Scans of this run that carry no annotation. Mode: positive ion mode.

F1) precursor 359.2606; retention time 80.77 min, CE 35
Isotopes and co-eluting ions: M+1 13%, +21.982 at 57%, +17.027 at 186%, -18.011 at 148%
|MZ|INTENSITY|
|:---|:---|
|342.9752|0.040|
|342.1161|0.088|
|341.3039|1.000|
|323.1964|0.093|
|317.2538|0.034|
|312.9916|0.054|
|295.1119|0.043|
|265.1750|0.044|
|251.2708|0.225|
|245.2781|0.053|
|132.9254|0.040|

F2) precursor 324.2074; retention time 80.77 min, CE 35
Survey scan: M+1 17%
|MZ|INTENSITY|
|:---|:---|
|268.2192|1.000|

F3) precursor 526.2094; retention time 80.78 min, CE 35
|MZ|INTENSITY|
|:---|:---|
|509.2386|0.802|
|508.3212|0.876|
|507.2634|0.882|
|490.7902|0.462|
|485.2474|0.353|
|482.4822|1.000|
|476.4571|0.824|
|468.2634|0.573|
|466.3442|0.599|
|451.3967|0.374|
|358.4245|0.386|
|350.2921|0.365|
|310.2012|0.479|
|282.3134|0.478|
|280.2296|0.487|
|274.3316|0.673|
|254.2034|0.350|
|176.8553|0.336|

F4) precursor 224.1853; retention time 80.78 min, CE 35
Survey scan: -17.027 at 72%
|MZ|INTENSITY|
|:---|:---|
|208.0567|0.092|
|207.0642|0.405|
|200.8980|0.053|
|182.8361|1.000|

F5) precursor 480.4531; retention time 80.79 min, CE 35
|MZ|INTENSITY|
|:---|:---|
|463.3081|0.667|
|462.3683|1.000|
|452.8261|0.145|
|444.3763|0.171|
|431.1943|0.139|
|420.4003|0.215|
|418.0325|0.141|
|407.4450|0.196|
|406.3763|0.236|
|366.0958|0.166|
|347.2089|0.253|
|344.9476|0.147|
|342.3631|0.227|
|341.0120|0.190|
|308.2672|0.251|
|291.2659|0.156|
|223.2243|0.164|
|212.9990|0.160|

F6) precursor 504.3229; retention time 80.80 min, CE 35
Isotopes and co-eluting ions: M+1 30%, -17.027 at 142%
|MZ|INTENSITY|
|:---|:---|
|487.1603|1.000|

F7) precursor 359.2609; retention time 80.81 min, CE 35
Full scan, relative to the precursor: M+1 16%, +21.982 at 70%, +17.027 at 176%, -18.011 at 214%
|MZ|INTENSITY|
|:---|:---|
|341.2489|1.000|
|340.3444|0.072|
|332.3685|0.040|
|323.0323|0.107|
|299.1719|0.042|
|267.0944|0.032|
|265.2594|0.033|
|251.2902|0.248|
|227.0415|0.034|
|163.1552|0.036|
|123.0725|0.039|

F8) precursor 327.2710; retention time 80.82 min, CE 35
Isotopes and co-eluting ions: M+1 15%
|MZ|INTENSITY|
|:---|:---|
|311.1725|1.000|
|297.2137|0.034|
|282.8437|0.050|
|269.2731|0.036|
|267.0516|0.034|
|255.1419|0.108|
|252.9547|0.440|
|250.9420|0.337|
|215.1519|0.077|
|196.9393|0.050|
|181.0369|0.043|
|174.9612|0.085|
|123.1456|0.065|
|97.0623|0.034|

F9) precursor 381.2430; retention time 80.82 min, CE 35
|MZ|INTENSITY|
|:---|:---|
|363.2369|1.000|
|323.2940|0.087|
|320.8509|0.047|
|293.1147|0.035|
|208.9133|0.030|

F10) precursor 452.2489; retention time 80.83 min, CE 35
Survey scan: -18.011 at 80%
|MZ|INTENSITY|
|:---|:---|
|434.9848|0.146|
|434.2802|1.000|
|433.1370|0.716|
|417.1458|0.385|
|410.8934|0.252|
|408.3719|0.164|
|406.0768|0.431|
|396.0215|0.224|
|394.2147|0.425|
|369.8759|0.170|
|352.0930|0.147|
|338.1245|0.338|
|331.1075|0.258|
|320.3196|0.145|
|292.9706|0.164|
|254.0627|0.152|
|250.9359|0.318|
|210.8557|0.245|

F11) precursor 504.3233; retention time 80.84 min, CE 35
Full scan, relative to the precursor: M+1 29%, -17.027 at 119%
|MZ|INTENSITY|
|:---|:---|
|487.1807|1.000|

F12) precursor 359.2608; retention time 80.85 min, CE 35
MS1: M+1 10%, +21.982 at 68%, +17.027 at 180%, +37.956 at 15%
|MZ|INTENSITY|
|:---|:---|
|342.1340|0.034|
|341.2151|1.000|
|339.9893|0.051|
|329.3330|0.036|
|322.9178|0.104|
|315.3840|0.097|
|313.0630|0.039|
|310.1094|0.037|
|299.0764|0.036|
|281.9374|0.034|
|273.0714|0.042|
|265.1589|0.102|
|251.1235|0.078|
|247.1891|0.069|
|181.1848|0.042|
|159.1443|0.039|
|122.1330|0.033|

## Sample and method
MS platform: LTQ-FT (Thermo Fisher Scientific)
Sample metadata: blank or medium control
Study: LC-MS analysis of parsley
Accession: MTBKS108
